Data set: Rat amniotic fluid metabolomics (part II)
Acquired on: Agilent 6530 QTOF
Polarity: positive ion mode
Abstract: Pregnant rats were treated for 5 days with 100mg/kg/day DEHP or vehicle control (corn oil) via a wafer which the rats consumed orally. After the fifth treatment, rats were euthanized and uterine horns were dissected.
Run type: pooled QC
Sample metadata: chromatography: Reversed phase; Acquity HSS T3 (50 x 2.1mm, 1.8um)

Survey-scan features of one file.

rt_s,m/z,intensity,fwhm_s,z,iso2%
51,129.517,2.8e3,4,-,-
51,149.023,2.5e3,3,-,-
51,258.027,2.4e3,4,-,-
51,285.074,2.1e3,3,-,-
51,162.051,8.2e3,7,-,-
52,155.041,9.9e3,6,-,-
52,214.011,8.2e3,6,-,-
52,219.096,4.8e3,6,-,-
52,115.049,3.7e3,6,-,-
52,170.079,3.0e3,7,-,-
52,57.057,2.9e3,5,-,-
52,246.068,2.1e3,5,-,-
52,217.125,2.9e3,4,-,-
52,235.995,2.2e3,9,-,-
53,217.067,7.5e3,7,-,-
53,146.026,5.2e3,5,-,-
53,205.060,4.7e3,3,-,-
53,202.038,2.0e3,6,-,-
53,344.058,3.5e3,7,-,-
53,322.078,2.8e3,6,-,-
53,193.034,2.2e3,7,-,-
54,211.103,5.0e3,4,-,-
54,74.023,4.5e3,5,-,-
54,245.076,2.3e3,4,-,-
54,248.063,8.8e3,6,-,-
54,267.058,6.7e3,7,-,-
54,139.049,3.5e3,6,-,-
55,348.069,8.9e3,4,1,-
55,84.079,3.5e3,6,-,-
55,367.158,2.5e3,5,-,-
55,126.048,2.1e3,4,-,-
55,473.140,1.9e3,4,-,-
55,475.154,1.0e4,4,1,-
55,168.064,9.1e3,5,-,-
55,405.174,3.5e3,3,-,-
55,476.153,2.5e3,5,-,-
56,266.049,5.0e3,4,-,-
56,213.036,3.5e3,4,-,-
56,216.205,3.4e3,5,-,-
56,386.117,3.2e3,4,-,-
56,196.071,2.1e3,6,-,-
56,315.225,9.1e3,3,1,-
56,176.032,2.7e3,4,-,-
56,128.069,2.4e3,29,-,-
56,87.026,2.1e3,6,-,-
57,194.021,8.9e3,4,-,-
57,288.117,4.4e3,5,1,-
57,265.027,1.9e3,8,-,-
57,153.053,7.9e3,5,-,-
57,233.984,6.3e3,5,-,-
57,327.077,3.8e3,5,-,-
57,486.168,3.6e3,4,1,-
57,188.100,3.0e3,5,-,-
57,174.036,2.7e3,14,-,-
57,278.036,2.7e3,5,-,-
57,61.009,2.6e3,6,-,-
57,550.151,2.5e3,5,1,-
58,327.081,4.0e3,5,-,-
58,247.138,3.9e3,3,-,-
58,369.076,2.3e3,7,-,-
58,518.128,2.1e3,4,-,-
58,302.121,2.0e3,6,-,-
58,219.018,8.2e3,6,-,-
58,110.011,7.9e3,7,-,-
58,220.034,5.6e3,4,1,-
58,206.045,2.6e3,5,-,-
58,310.071,2.5e3,4,-,-
58,302.117,2.1e3,6,-,-
58,365.138,2.1e3,6,-,-
58,185.986,2.1e3,5,-,-
58,170.085,2.0e3,11,-,-
58,241.007,1.9e3,5,-,-
59,170.013,8.4e3,9,-,-
59,147.040,8.2e3,10,-,-
59,343.160,4.9e3,5,-,-
59,299.108,3.9e3,5,-,-
59,309.048,1.9e3,5,-,-
59,160.029,1.9e3,4,-,-
59,282.119,7.2e3,4,-,-
59,128.985,4.2e3,6,-,-
59,176.119,3.0e3,17,-,-
59,263.127,2.1e3,5,-,-
59,195.065,2.0e3,4,-,-
60,114.055,8.3e3,4,-,-
60,236.997,9.9e3,5,1,-
60,258.110,5.1e3,9,-,-
60,262.126,4.3e3,6,-,-
60,321.013,3.8e3,4,-,-
60,335.978,2.6e3,3,-,-
60,429.025,2.4e3,3,-,-
60,412.056,2.2e3,5,-,-
61,116.103,8.6e3,5,-,-
61,136.506,5.8e3,5,-,-
61,161.009,4.1e3,4,-,-
61,212.008,3.7e3,3,-,-
61,58.065,3.5e3,5,-,-
61,139.002,3.1e3,6,-,-
61,423.010,3.1e3,3,-,-
61,140.987,2.4e3,3,-,-
61,210.062,2.2e3,4,-,-
61,113.504,3.0e3,5,-,-
61,272.009,3.0e3,4,-,-
61,127.501,1.9e3,4,-,-
62,249.053,5.5e3,5,-,-
62,145.033,1.9e3,4,-,-
62,125.066,2.8e3,5,-,-
63,349.008,2.2e3,3,-,-
63,90.502,3.1e3,5,-,-
63,198.076,2.8e3,7,-,-
63,247.013,2.6e3,4,-,-
63,275.007,2.0e3,4,-,-
64,295.064,3.6e3,4,-,-
64,143.030,3.2e3,6,-,-
64,338.055,2.3e3,4,-,-
64,101.023,1.9e3,4,-,-
64,172.128,3.5e3,3,-,-
64,198.007,3.1e3,4,-,-
65,190.142,3.7e3,7,-,-
65,226.059,3.1e3,8,-,-
66,331.133,4.6e3,11,-,-
66,346.123,1.9e3,7,-,-
66,86.060,4.0e3,10,-,-
66,143.034,3.1e3,4,-,-
67,168.020,2.7e3,2,-,-
68,177.948,1.9e3,13,-,-
69,188.054,3.5e3,11,-,-
69,150.986,1.9e3,9,-,-
70,192.029,2.7e3,9,-,-
70,158.110,1.9e3,3,-,-
70,84.044,1.1e4,5,-,-
70,91.018,9.3e3,5,-,-
70,214.003,4.9e3,6,-,-
70,259.093,3.9e3,4,1,-
70,111.531,3.1e3,6,-,-
70,105.015,2.1e3,6,-,-
70,229.975,2.0e3,5,-,-
70,149.022,2.0e3,4,-,-
71,167.066,2.6e3,12,-,-
71,125.528,2.4e3,4,-,-
71,107.069,2.0e3,15,-,-
71,147.073,8.3e3,5,-,-
71,191.023,5.9e3,11,-,-
71,168.014,3.9e3,8,-,-
72,182.983,3.0e3,14,-,-
72,269.159,2.0e3,5,-,-
73,90.054,5.6e3,4,-,-
73,169.056,3.4e3,9,-,-
73,132.070,1.1e4,4,-,-
73,148.099,4.1e3,20,-,-
73,192.064,3.0e3,7,-,-
74,114.055,4.6e3,5,-,-
74,153.039,8.2e3,9,-,-
74,174.993,4.1e3,10,-,-
74,223.085,2.0e3,6,-,-
75,141.958,1.0e4,27,1,12
75,172.976,4.7e3,23,-,-
75,202.115,4.7e3,6,-,-
75,160.104,4.6e3,2,-,-
75,158.002,3.2e3,18,-,-
75,167.012,2.3e3,17,-,-
75,171.147,4.8e3,6,-,-
75,401.104,2.4e3,3,-,-
76,317.995,2.2e3,9,-,-
76,186.106,3.4e3,6,-,-
76,324.071,2.2e3,5,-,-
77,206.099,9.5e3,5,-,-
77,266.032,5.2e3,9,-,-
77,229.153,4.9e3,29,-,-
77,189.131,4.0e3,5,-,-
77,189.004,4.0e3,5,-,-
77,385.135,3.3e3,5,1,-
77,138.051,3.1e3,5,-,-
77,221.090,2.9e3,10,-,-
77,219.135,2.0e3,6,-,-
77,119.047,1.1e4,7,-,-
77,363.154,8.3e3,4,1,6
77,582.174,7.8e3,4,1,-
77,499.068,5.5e3,6,1,11
77,185.083,2.7e3,3,-,-
78,220.035,6.1e3,6,1,14
78,170.088,3.6e3,7,-,-
78,188.124,2.9e3,6,-,-
78,338.053,2.7e3,3,-,-
78,208.152,8.6e3,9,1,-
78,267.057,6.8e3,7,-,-
78,156.978,1.9e3,5,-,-
79,242.112,1.0e4,7,1,-
79,213.122,4.7e3,17,-,-
79,128.069,2.7e3,11,-,-
79,233.105,2.1e3,4,-,-
79,483.218,4.4e3,4,-,-
79,171.061,4.4e3,6,-,-
79,127.064,2.1e3,6,-,-
79,164.073,1.9e3,11,-,-
80,505.197,2.6e3,3,-,-
80,280.083,2.3e3,7,-,-
80,375.115,1.9e3,11,-,-
80,113.035,5.4e3,5,-,-
80,162.528,2.3e3,4,-,-
80,162.111,1.9e3,6,-,-
81,241.155,6.4e3,14,-,-
81,262.037,2.6e3,4,-,-
82,267.143,2.2e3,8,-,-
82,247.050,3.4e3,6,-,-
82,142.999,2.6e3,6,-,-
82,226.067,1.9e3,6,-,-
83,189.008,5.4e3,6,-,-
83,206.103,4.3e3,6,-,-
83,307.051,2.9e3,3,-,-
83,184.029,2.9e3,7,-,-
83,142.946,2.7e3,6,-,-
83,124.030,2.3e3,3,-,-
83,405.193,2.3e3,3,-,-
83,170.092,3.4e3,4,-,-
83,155.088,2.4e3,4,-,-
84,203.052,5.0e3,17,-,-
85,138.052,3.0e3,33,-,-
85,201.567,1.9e3,6,-,-
86,231.084,5.6e3,11,-,-
86,305.103,2.7e3,5,-,-
86,405.190,3.2e3,14,-,-
86,305.098,2.9e3,5,-,-
86,281.078,2.4e3,5,-,-
86,164.920,1.9e3,8,-,-
87,186.112,6.2e3,8,-,-
87,258.107,4.0e3,9,-,-
87,142.941,3.1e3,9,-,-
87,169.060,2.0e3,8,-,-
88,549.344,2.0e3,10,-,-
88,440.232,2.0e3,10,-,-
88,176.066,7.4e3,15,-,-
88,448.209,4.0e3,10,1,-
88,385.127,2.8e3,5,-,-
89,285.179,4.0e3,10,-,-
89,421.095,3.8e3,14,-,-
89,188.055,2.5e3,7,-,-
89,469.184,2.3e3,10,-,-
89,399.111,8.0e3,12,-,-
89,166.073,3.4e3,8,-,-
90,476.203,2.3e3,12,-,-
90,280.092,4.7e3,8,-,-
90,141.960,3.3e3,5,-,-
90,470.190,2.6e3,10,-,-
91,216.055,9.0e3,12,1,-
91,258.110,4.4e3,5,-,-
91,347.150,4.3e3,11,-,-
91,112.051,4.1e3,7,-,-
91,329.143,2.8e3,13,-,-
93,301.144,8.2e3,10,-,-
93,433.241,7.0e3,10,-,-
93,447.204,3.6e3,10,-,-
93,366.691,2.0e3,8,-,-
93,578.297,1.9e3,9,-,-
93,454.220,5.8e3,11,1,-
93,228.085,5.7e3,4,-,-
93,88.103,3.8e3,15,-,-
93,206.101,3.6e3,5,-,-
93,142.945,2.8e3,6,-,-
93,418.250,2.2e3,10,-,-
94,146.081,8.1e3,7,-,-
94,249.054,2.5e3,7,-,-
94,438.253,2.2e3,9,-,-
94,277.176,1.9e3,4,-,-
95,251.064,6.2e3,17,-,-
95,431.212,3.6e3,6,-,-
95,307.045,3.5e3,14,-,-
95,274.095,3.1e3,15,-,-
95,291.070,1.1e4,17,1,-
95,143.000,1.9e3,3,-,-
96,184.030,2.2e3,4,-,-
97,300.118,1.9e3,7,-,-
97,128.071,3.2e3,22,-,-
97,183.148,2.4e3,6,-,-
97,129.064,2.2e3,7,-,-
97,923.008,2.0e3,8,-,-
98,211.057,2.2e3,4,-,-
99,140.069,2.9e3,8,-,-
99,145.046,2.2e3,7,-,-
99,150.052,7.8e3,5,2,-
99,130.074,4.7e3,5,-,-
99,144.064,2.6e3,5,-,-
99,299.091,2.4e3,5,-,-
99,231.000,2.2e3,3,-,-
100,126.039,8.9e3,5,-,-
100,215.027,8.8e3,6,-,-
100,176.051,8.4e3,10,-,-
100,85.015,3.8e3,6,-,-
100,152.067,2.9e3,11,-,-
100,80.948,1.9e3,4,-,-
100,127.044,1.9e3,10,-,-
101,221.091,4.1e3,4,-,-
102,194.117,5.2e3,47,1,-
102,147.075,3.1e3,19,-,-
104,167.015,3.7e3,15,-,-
104,152.065,3.4e3,15,-,-
104,122.032,2.0e3,4,-,-
104,215.019,1.9e3,4,-,-
105,223.086,2.1e3,10,-,-
105,221.093,5.3e3,6,-,-
105,203.078,3.2e3,3,-,-
105,223.089,2.0e3,7,-,-
106,141.102,3.6e3,5,-,-
106,155.060,3.2e3,4,-,-
106,177.949,2.6e3,44,-,-
106,100.040,2.2e3,10,-,-
106,115.039,7.6e3,9,-,-
106,151.058,4.0e3,12,-,-
107,136.044,8.5e3,9,-,-
107,173.041,5.8e3,12,-,-
108,284.099,2.5e3,5,-,-
108,191.025,1.9e3,14,-,-
108,269.091,9.7e3,3,-,-
108,443.128,6.5e3,4,1,-
109,155.073,2.6e3,3,-,-
110,307.046,1.9e3,5,-,-
110,145.034,8.3e3,7,1,-
110,58.066,7.8e3,6,1,-
111,130.002,1.9e3,5,-,-
111,157.084,3.8e3,7,-,-
111,178.122,3.3e3,43,-,-
111,206.044,2.3e3,7,-,-
112,276.145,5.3e3,13,1,-
112,203.053,2.4e3,21,-,-
114,182.079,1.0e4,8,-,-
114,174.990,2.5e3,28,-,-
114,144.987,2.0e3,46,-,-
114,240.086,1.9e3,8,-,-
115,249.054,2.1e3,5,-,-
116,375.115,3.6e3,4,1,-
116,132.003,2.8e3,43,-,-
116,152.067,2.7e3,22,-,-
117,132.204,2.3e3,13,-,-
117,143.035,1.9e3,23,-,-
117,155.080,3.8e3,10,-,-
117,262.164,2.9e3,7,-,-
118,212.091,6.1e3,7,-,-
119,151.037,1.9e3,27,-,-
120,126.980,4.1e3,27,-,-
120,150.057,2.1e3,33,-,-
121,142.966,3.5e3,43,-,-
121,145.045,2.2e3,4,-,-
123,274.154,2.9e3,16,-,-
124,169.047,9.6e3,4,-,-
124,126.982,3.8e3,8,-,-
125,142.098,3.9e3,9,-,-
126,125.071,8.1e3,9,-,-
129,187.040,2.6e3,8,-,-
129,163.086,3.6e3,9,-,-
129,151.095,2.0e3,14,-,-
130,231.074,6.3e3,7,-,-
130,136.074,6.0e3,9,-,-
130,94.065,5.6e3,8,-,-
131,196.029,4.4e3,15,-,-
131,161.019,2.9e3,14,-,-
133,185.041,2.3e3,12,-,-
133,241.155,3.8e3,7,-,-
134,245.149,4.9e3,13,-,-
135,143.038,1.9e3,13,-,-
135,182.985,5.0e3,44,-,-
135,203.052,2.9e3,10,-,-
135,226.107,2.8e3,4,-,-
136,145.043,2.2e3,16,-,-
137,217.155,2.2e3,8,-,-
137,152.067,2.0e3,6,-,-
138,144.102,3.4e3,8,-,-
138,158.003,4.9e3,44,-,-
138,126.980,4.5e3,15,-,-
138,110.009,3.8e3,45,-,-
138,266.150,2.0e3,4,-,-
139,97.970,3.4e3,41,-,-
139,143.996,1.9e3,21,-,-
140,320.097,3.3e3,6,1,-
140,272.137,2.1e3,5,-,-
140,172.977,1.1e4,44,-,-
141,298.115,2.2e3,6,-,-
143,312.095,3.5e3,3,-,-
144,178.088,2.0e3,10,-,-
145,265.976,2.0e3,9,-,-
147,251.007,1.9e3,6,-,-
148,148.041,6.7e3,8,-,-
148,107.017,5.7e3,8,-,-
148,451.622,5.2e3,7,2,-
148,584.147,4.3e3,6,-,-
148,467.052,2.6e3,8,-,-
148,462.611,2.3e3,7,2,-
148,520.176,2.1e3,7,-,-
148,923.025,2.1e3,5,-,-
148,585.135,2.0e3,6,-,-
148,575.121,1.9e3,7,-,-
148,946.254,1.9e3,7,-,-
148,331.131,7.3e3,6,1,-
148,397.078,6.6e3,6,1,-
148,765.203,5.0e3,6,1,-
148,572.119,4.7e3,7,1,-
148,204.005,4.4e3,9,-,-
148,550.136,3.3e3,7,1,-
148,571.113,3.1e3,6,-,-
148,549.132,3.1e3,7,-,-
148,714.216,2.8e3,6,-,-
148,542.159,2.5e3,6,-,-
